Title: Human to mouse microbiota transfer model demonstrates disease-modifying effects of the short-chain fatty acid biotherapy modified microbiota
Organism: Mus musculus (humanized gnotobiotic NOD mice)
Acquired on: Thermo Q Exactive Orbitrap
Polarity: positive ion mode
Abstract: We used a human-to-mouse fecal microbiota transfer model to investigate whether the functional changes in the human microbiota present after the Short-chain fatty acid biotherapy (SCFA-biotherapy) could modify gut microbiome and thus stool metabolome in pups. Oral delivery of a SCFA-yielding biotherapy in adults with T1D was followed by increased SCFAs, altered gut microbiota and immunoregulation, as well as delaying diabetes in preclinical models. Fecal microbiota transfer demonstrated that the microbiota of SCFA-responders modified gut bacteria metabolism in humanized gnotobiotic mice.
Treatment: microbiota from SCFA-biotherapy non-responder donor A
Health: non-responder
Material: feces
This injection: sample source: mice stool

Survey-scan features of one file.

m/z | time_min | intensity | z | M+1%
298.1020 | 13.11 | 3.1e6 | - | -
183.0767 | 13.11 | 1.4e6 | - | -
431.1654 | 13.11 | 1.2e6 | - | -
203.1033 | 13.14 | 3.3e6 | - | -
204.0984 | 13.14 | 2.5e6 | - | -
399.1886 | 13.14 | 1.3e6 | - | -
195.1239 | 13.14 | 1.2e6 | - | -
188.0359 | 13.16 | 2.7e6 | - | -
411.2242 | 13.16 | 1.4e6 | - | -
225.0376 | 13.17 | 3.0e6 | - | -
388.1361 | 13.17 | 1.8e6 | - | -
237.1240 | 13.17 | 1.4e6 | - | -
336.0918 | 13.19 | 2.3e6 | - | -
333.1933 | 13.19 | 2.1e6 | - | -
390.1070 | 13.20 | 2.9e6 | - | -
244.1185 | 13.20 | 2.8e6 | - | -
345.1797 | 13.20 | 1.3e6 | - | -
408.1181 | 13.22 | 2.3e6 | - | -
172.0676 | 13.22 | 1.2e6 | - | -
318.1783 | 13.23 | 2.9e6 | - | -
321.1486 | 13.23 | 2.7e6 | 1 | 36
280.2124 | 13.23 | 2.4e6 | - | -
247.1293 | 13.25 | 5.8e6 | - | -
160.0973 | 13.25 | 5.2e6 | - | -
201.0876 | 13.25 | 2.6e6 | - | -
226.1080 | 13.25 | 1.3e6 | - | -
216.0874 | 13.26 | 4.0e6 | - | -
190.1192 | 13.26 | 3.1e6 | - | -
206.1394 | 13.26 | 1.3e6 | - | -
313.1155 | 13.26 | 1.2e6 | - | -
301.1520 | 13.28 | 4.1e6 | - | -
239.1508 | 13.28 | 3.0e6 | - | -
246.0612 | 13.28 | 1.3e6 | - | -
636.1222 | 13.28 | 1.3e6 | - | -
279.1342 | 13.28 | 1.2e6 | - | -
380.1820 | 13.29 | 4.2e6 | 1 | 26
432.2459 | 13.29 | 1.8e6 | - | -
362.1784 | 13.29 | 1.2e6 | - | -
301.1032 | 13.31 | 2.6e6 | - | -
290.1709 | 13.31 | 2.4e6 | - | -
